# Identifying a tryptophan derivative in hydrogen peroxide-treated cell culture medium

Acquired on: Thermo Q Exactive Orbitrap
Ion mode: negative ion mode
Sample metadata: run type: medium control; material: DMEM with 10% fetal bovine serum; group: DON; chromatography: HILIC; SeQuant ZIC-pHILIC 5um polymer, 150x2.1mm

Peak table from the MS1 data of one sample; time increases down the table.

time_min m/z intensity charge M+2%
11.08 348.1043 7.4e4 - -
11.08 386.0895 3.4e4 - -
11.08 149.0741 2.4e4 - -
11.08 89.0083 2.2e4 - -
11.08 277.0606 2.1e4 - -
11.08 111.0076 1.9e4 - -
11.08 225.7955 1.6e4 - -
11.10 225.9990 8.8e4 - -
11.10 337.0892 6.4e4 - -
11.10 404.0998 6.2e4 - -
11.10 161.0558 3.9e4 - -
11.10 214.8324 3.4e4 - -
11.10 132.0670 3.2e4 - -
11.10 368.0787 2.0e4 - -
11.10 321.0280 2.0e4 - -
11.13 102.0680 7.8e4 - -
11.13 94.9625 7.0e4 - -
11.13 127.0502 5.2e4 - -
11.13 314.1102 4.5e4 - -
11.13 110.0367 3.9e4 - -
11.13 331.0810 3.8e4 - -
11.13 319.1269 3.0e4 - -
11.13 221.8001 2.6e4 - -
11.13 91.0050 2.3e4 - -
11.13 326.2315 2.1e4 - -
11.13 319.0272 2.1e4 - -
11.13 301.1286 2.0e4 - -
11.13 175.0239 1.9e4 - -
11.13 239.1399 1.7e4 - -
11.13 653.2047 1.7e4 - -
11.13 292.1280 1.6e4 - -
11.15 304.0709 1.4e5 - -
11.15 147.0549 1.2e5 1 -
11.15 484.1559 9.4e4 1 -
11.15 94.9629 6.4e4 - -
11.15 462.1615 5.0e4 - -
11.15 322.0211 5.0e4 - -
11.15 478.1391 4.9e4 - -
11.15 331.0724 4.1e4 - -
11.15 321.0233 4.1e4 - -
11.15 324.0938 4.0e4 - -
11.15 237.1242 3.7e4 - -
11.15 91.0055 2.6e4 - -
11.15 310.1398 2.2e4 - -
11.15 85.0414 2.1e4 - -
11.15 139.0391 2.1e4 - -
11.15 261.0728 2.1e4 - -
11.15 165.0398 1.8e4 - -
11.15 382.0487 1.8e4 - -
11.15 120.0687 1.7e4 - -
11.18 93.0166 7.7e4 - -
11.18 126.0316 3.6e4 - -
11.18 462.1041 3.3e4 - -
11.18 231.0362 3.1e4 - -
11.18 398.0018 3.0e4 - -
11.18 357.1471 2.8e4 - -
11.18 169.0114 2.5e4 - -
11.18 488.1761 2.4e4 - -
11.18 167.0429 2.2e4 - -
11.18 219.0870 2.0e4 - -
11.20 202.0158 1.2e5 - -
11.20 297.9726 1.1e5 - -
11.20 271.0040 5.0e4 - -
11.20 271.0737 4.2e4 - -
11.20 184.0140 3.6e4 - -
11.20 125.0038 2.7e4 - -
11.20 79.9563 2.7e4 - -
11.20 209.0540 2.2e4 - -
11.22 230.0409 8.3e4 - -
11.22 186.0381 6.7e4 1 16
11.22 149.0548 6.2e4 - -
11.22 195.0292 5.9e4 - -
11.22 208.0329 4.2e4 - -
11.22 341.1091 3.7e4 - -
11.22 375.9503 2.4e4 - -
11.25 315.0943 1.5e5 1 7
11.25 146.0696 1.1e5 - -
11.25 156.0084 4.4e4 - -
11.25 337.0765 3.5e4 - -
11.25 321.1078 2.8e4 - -
11.25 327.1067 2.4e4 - -
11.25 338.0731 2.3e4 - -
11.27 316.0911 9.6e4 1 -
11.27 294.0397 3.2e4 - -
11.27 146.0816 2.4e4 - -
11.29 293.0426 4.3e4 - -
11.29 189.0397 3.9e4 - -
11.31 145.0610 1.3e5 - -
11.31 110.9842 1.1e5 - -
11.31 286.0603 9.3e4 - -
11.31 133.0510 4.0e4 - -
11.31 203.0555 3.2e4 - -
11.31 622.9947 2.6e4 - -
11.31 106.0683 2.5e4 - -
11.31 329.1249 2.4e4 - -
11.31 123.9023 2.3e4 - -
11.31 267.0115 2.0e4 - -
11.33 315.0812 1.7e5 1 56
11.33 130.0863 1.5e5 - -
11.33 321.0949 7.8e4 - -
11.33 338.0604 7.0e4 - -
11.33 322.0919 5.2e4 - -
11.33 154.0628 4.2e4 - -
11.33 337.0636 3.6e4 - -
11.33 339.0570 3.1e4 - -
11.33 294.0961 2.9e4 - -
11.33 150.0581 2.8e4 - -
11.33 332.0432 2.4e4 - -
11.33 343.0770 2.2e4 - -
11.33 331.0462 2.0e4 - -
11.33 360.0419 1.9e4 - -
11.33 191.0190 1.8e4 - -
11.33 344.0739 1.7e4 - -
11.36 93.0178 5.7e4 - -
11.36 329.1121 5.5e4 - -
11.36 330.1091 5.1e4 - -
11.36 202.9998 4.3e4 - -
11.36 186.0250 4.0e4 - -
11.36 187.0221 3.8e4 - -
11.36 140.0707 2.8e4 - -
11.36 162.9794 2.4e4 - -
11.36 215.0556 2.2e4 - -
11.36 293.0993 2.0e4 - -
11.36 184.9980 1.9e4 - -
11.36 184.0010 1.8e4 - -
11.38 147.0741 1.6e5 - -
11.38 146.0122 1.1e5 1 -
11.38 147.0088 9.4e4 - -
11.38 191.0554 6.9e4 - -
11.38 202.0028 5.2e4 - -
11.38 152.0926 5.2e4 - -
11.38 208.0197 3.7e4 - -
11.38 152.0240 3.2e4 - -
11.38 182.0086 3.1e4 - -
11.38 122.9924 1.9e4 - -
11.41 78.9579 1.3e5 - -
11.41 94.9961 9.6e4 - -
11.41 397.9889 8.6e4 - -
11.41 322.0074 4.0e4 - -
11.41 351.0941 2.9e4 - -
11.41 91.0366 2.5e4 - -
11.41 323.0051 2.0e4 - -
11.41 211.0242 1.6e4 - -
11.44 174.0402 1.3e5 - -
11.44 326.0250 8.1e4 - -
11.44 122.9842 8.0e4 - -
11.44 398.9856 6.5e4 1 -
11.44 170.9961 5.6e4 - -
11.44 175.0370 5.2e4 - -
11.44 343.0914 4.4e4 - -
11.44 205.0712 3.8e4 - -
11.44 209.0168 3.3e4 - -
11.44 352.0911 2.4e4 - -
11.44 167.0343 2.0e4 - -
11.44 114.9007 2.0e4 - -
11.46 94.9624 1.1e5 - -
11.46 95.9607 6.7e4 - -
11.46 198.9537 5.6e4 - -
11.46 131.0452 3.5e4 - -
11.46 168.0422 2.2e4 - -
11.46 404.0028 1.7e4 - -
11.46 255.1353 1.6e4 - -
11.48 241.0116 1.1e5 - -
11.48 272.0541 7.7e4 - -
11.48 152.0108 6.3e4 - -
11.48 174.9461 2.9e4 - -
11.48 272.0889 2.4e4 - -
11.48 278.0466 2.0e4 - -
11.50 159.0289 1.1e5 - -
11.50 328.0275 4.1e4 - -
11.50 337.0389 3.4e4 - -
11.50 292.0162 2.7e4 - -
11.50 180.9512 2.4e4 - -
11.50 77.9685 2.2e4 - -
11.50 185.0546 1.7e4 - -
11.52 155.9460 6.2e4 1 -
11.52 233.9240 6.1e4 - -
11.52 288.9090 5.8e4 - -
11.52 91.0389 5.8e4 - -
11.52 209.9336 5.4e4 - -
11.52 336.8987 5.0e4 1 -
11.52 78.9658 2.0e4 - -
11.52 211.9307 1.9e4 - -
11.52 322.0365 1.6e4 - -
11.54 292.8916 6.5e4 - -
11.54 273.0859 1.8e4 - -
11.57 286.9120 1.3e5 - -
11.57 156.9541 2.6e4 - -
11.57 287.9115 2.0e4 - -
11.57 176.0434 1.8e4 - -
11.59 136.0426 1.6e5 - -
11.59 136.0363 1.5e5 - -
11.59 311.0060 1.4e5 1 8
11.59 388.9838 6.8e4 1 -
11.59 305.9955 6.8e4 - -
11.59 215.0323 5.0e4 - -
11.59 119.0160 4.6e4 - -
11.59 258.9211 4.2e4 - -
11.59 306.9924 3.6e4 1 -
11.59 383.9733 3.4e4 - -
11.59 384.9704 2.2e4 - -
11.59 297.0707 1.7e4 - -
11.61 159.0217 1.5e5 - -
11.61 89.0363 9.3e4 - -
11.61 154.0112 6.4e4 - -
11.61 115.0026 5.6e4 - -
11.61 199.0145 3.4e4 - -
11.61 119.0291 3.3e4 - -
11.61 192.9975 2.9e4 - -
11.61 135.0392 2.3e4 - -
11.61 177.0198 1.7e4 - -
11.64 155.0083 4.5e4 - -
11.64 114.0186 2.5e4 - -
11.64 214.1040 2.0e4 - -
11.66 193.0136 5.9e4 - -
11.66 247.9898 5.1e4 - -
11.66 195.0293 3.2e4 - -
11.66 237.9501 2.9e4 - -
11.66 149.0235 2.3e4 - -
11.66 162.0688 1.6e4 - -
11.68 388.0143 1.6e5 1 7
11.68 236.0302 1.2e5 - -
11.68 171.0056 6.0e4 - -
11.68 276.0230 2.5e4 - -
11.68 391.9089 2.5e4 - -
11.68 247.0934 2.3e4 - -
11.68 270.0061 1.9e4 - -
11.70 107.0352 6.5e4 - -
11.70 75.0206 6.0e4 - -
11.70 137.0235 5.4e4 - -
11.70 217.0825 4.7e4 - -
11.70 236.9530 4.5e4 - -
11.70 465.9915 3.2e4 - -
11.70 132.0557 2.8e4 - -
11.70 215.0453 2.7e4 - -
11.70 140.0107 1.7e4 - -
11.73 77.0274 8.7e4 - -
11.73 188.0168 2.9e4 - -
11.73 341.0734 2.4e4 - -
11.73 146.9650 2.1e4 - -
11.73 200.0226 1.9e4 - -
11.75 94.9624 1.0e5 - -
11.75 307.1148 7.7e4 - -
11.75 104.0149 5.4e4 - -
11.75 104.0529 3.5e4 - -
11.77 116.0455 7.3e4 - -
11.77 243.0985 1.8e4 - -
11.80 355.9783 1.3e5 - -
11.80 235.0667 1.1e5 - -
11.80 144.0269 9.6e4 - -
11.80 278.9976 7.6e4 - -
11.80 279.0002 6.1e4 - -
11.80 232.0566 5.4e4 - -
11.80 166.0090 4.2e4 - -
11.80 177.0397 4.1e4 - -
11.80 182.0119 3.1e4 - -
11.80 188.0170 3.1e4 - -
11.80 285.9865 2.9e4 - -
11.80 148.0340 2.5e4 - -
11.80 243.0709 2.3e4 - -
11.80 253.0417 2.1e4 - -
11.80 163.9990 1.9e4 - -
11.82 323.0288 1.3e5 1 -
11.82 94.9630 7.1e4 - -
11.82 159.9919 6.7e4 - -
11.82 144.0143 5.7e4 - -
11.82 215.0324 4.7e4 - -
11.82 284.0988 3.8e4 - -
11.82 136.8621 2.8e4 - -
11.82 359.9854 2.8e4 - -
11.82 126.0162 2.1e4 - -
11.82 284.0045 1.7e4 - -
11.82 209.0121 1.6e4 - -
11.85 283.0073 3.3e4 - -
11.85 189.0122 2.4e4 - -
11.87 606.0762 1.2e5 1 9
11.87 210.0281 7.1e4 - -
11.87 313.0445 6.2e4 - -
11.87 302.5337 5.5e4 - -
11.87 296.0381 4.0e4 - -
11.87 324.0259 2.9e4 - -
11.87 199.9848 2.7e4 - -
11.87 184.0070 2.6e4 - -
11.87 231.9813 2.6e4 - -
11.87 337.9677 2.2e4 - -
11.89 174.0877 2.9e4 - -
11.91 94.9965 8.0e4 - -
11.96 109.0397 1.5e5 - -
11.96 132.0557 7.6e4 - -
11.96 145.0511 6.9e4 - -
11.96 163.0618 5.4e4 - -
11.96 91.0291 5.4e4 - -
11.96 131.0353 4.9e4 - -
11.96 136.0507 4.4e4 - -
11.96 122.0350 4.3e4 - -
11.96 148.0507 4.2e4 - -
11.96 133.0510 3.9e4 - -
11.96 121.0509 3.8e4 - -
11.96 110.0349 3.1e4 - -
11.96 134.0350 2.8e4 - -
11.96 150.0664 2.5e4 - -
11.96 149.0460 2.4e4 - -
11.96 186.0779 2.4e4 - -
11.96 171.0669 2.2e4 - -
11.96 108.0204 2.2e4 - -
11.96 157.0513 2.0e4 - -
11.96 118.0400 1.9e4 - -
11.96 159.0670 1.9e4 - -
11.96 147.0667 1.8e4 - -
11.96 136.8621 1.8e4 - -
11.96 130.0400 1.7e4 - -
11.98 258.0384 4.1e4 - -
12.01 129.0183 1.1e5 - -
12.01 203.0668 2.0e4 - -
12.01 99.0077 1.8e4 - -
12.06 404.1051 4.0e4 - -
12.06 118.9172 3.0e4 - -
12.08 363.0914 3.2e4 - -
12.08 377.0860 2.1e4 - -
12.10 112.0394 1.6e5 1 -
12.10 310.9023 1.2e5 - -
12.10 116.9275 5.7e4 - -
12.10 175.0241 2.4e4 - -
12.10 311.9019 2.4e4 - -
12.12 194.9393 1.2e5 - -
12.12 190.0173 8.8e4 - -
12.12 115.0431 4.9e4 - -
12.12 195.0294 2.5e4 - -
12.12 278.0341 2.3e4 - -
12.12 312.8989 1.7e4 - -
12.15 194.0245 3.2e4 - -
12.15 172.9995 2.6e4 - -
12.15 229.0827 1.8e4 - -
12.15 91.0057 1.7e4 - -
12.17 134.9721 1.0e5 - -
12.17 292.8917 6.0e4 - -
12.17 172.9979 2.9e4 - -
12.17 136.8622 2.5e4 - -
12.17 182.0088 1.8e4 - -
12.19 93.0179 4.5e4 - -
12.19 234.9213 4.3e4 - -
12.19 234.9321 3.5e4 - -
12.19 370.8693 1.9e4 - -
12.22 175.0611 1.6e4 - -
12.29 167.9965 7.2e4 - -
12.31 91.0390 6.1e4 - -
12.31 160.0243 3.6e4 - -
12.31 172.9155 3.3e4 - -
12.31 173.0084 1.7e4 - -
12.33 221.0089 1.9e4 - -
12.33 280.1039 1.6e4 - -
12.35 94.9960 7.7e4 - -
12.35 93.0179 4.6e4 - -
12.35 156.9542 4.0e4 - -
12.38 150.0301 2.5e4 - -
12.38 166.9955 1.7e4 - -
12.47 161.0083 3.3e4 - -
12.49 185.0085 1.9e4 - -
12.52 243.0235 1.7e5 - -
12.52 260.9986 5.3e4 - -
12.52 247.0307 4.0e4 - -
12.52 265.0057 3.4e4 - -
12.54 148.9638 5.8e4 - -
12.54 116.9585 4.3e4 - -
12.54 104.9738 2.0e4 - -
12.56 276.9317 3.3e4 - -
12.59 136.8622 2.4e4 - -
12.61 193.0348 5.0e4 - -
12.61 355.0415 2.9e4 - -
12.61 160.9485 2.0e4 - -
12.61 259.0225 1.9e4 - -
12.63 137.0347 2.3e4 - -
12.63 167.0012 1.7e4 - -
12.65 307.1513 3.1e4 - -
12.70 134.9597 4.6e4 - -
12.73 194.9963 5.0e4 - -
12.73 152.9702 4.3e4 - -
12.73 140.0109 2.0e4 - -
12.75 140.9646 9.8e4 - -
12.75 228.9316 6.1e4 - -
12.75 172.9159 3.3e4 - -
12.75 130.9976 2.6e4 - -
12.75 163.0240 2.4e4 - -
12.75 298.9137 2.2e4 - -
12.77 162.9593 1.1e5 - -
12.77 222.9146 9.0e4 - -
12.77 262.9075 4.4e4 - -
12.77 308.0990 2.7e4 - -
12.80 137.0267 1.2e5 - -
12.80 115.0026 1.1e5 - -
12.80 196.9351 1.6e4 - -
12.82 145.0510 9.1e4 - -
12.82 131.0353 6.6e4 - -
12.82 181.0135 5.3e4 - -
12.82 166.9566 4.9e4 - -
12.82 175.0619 3.6e4 - -
12.82 171.0671 3.6e4 - -
12.82 168.9480 3.5e4 - -
12.82 150.9372 3.5e4 - -
12.82 157.0512 3.5e4 - -
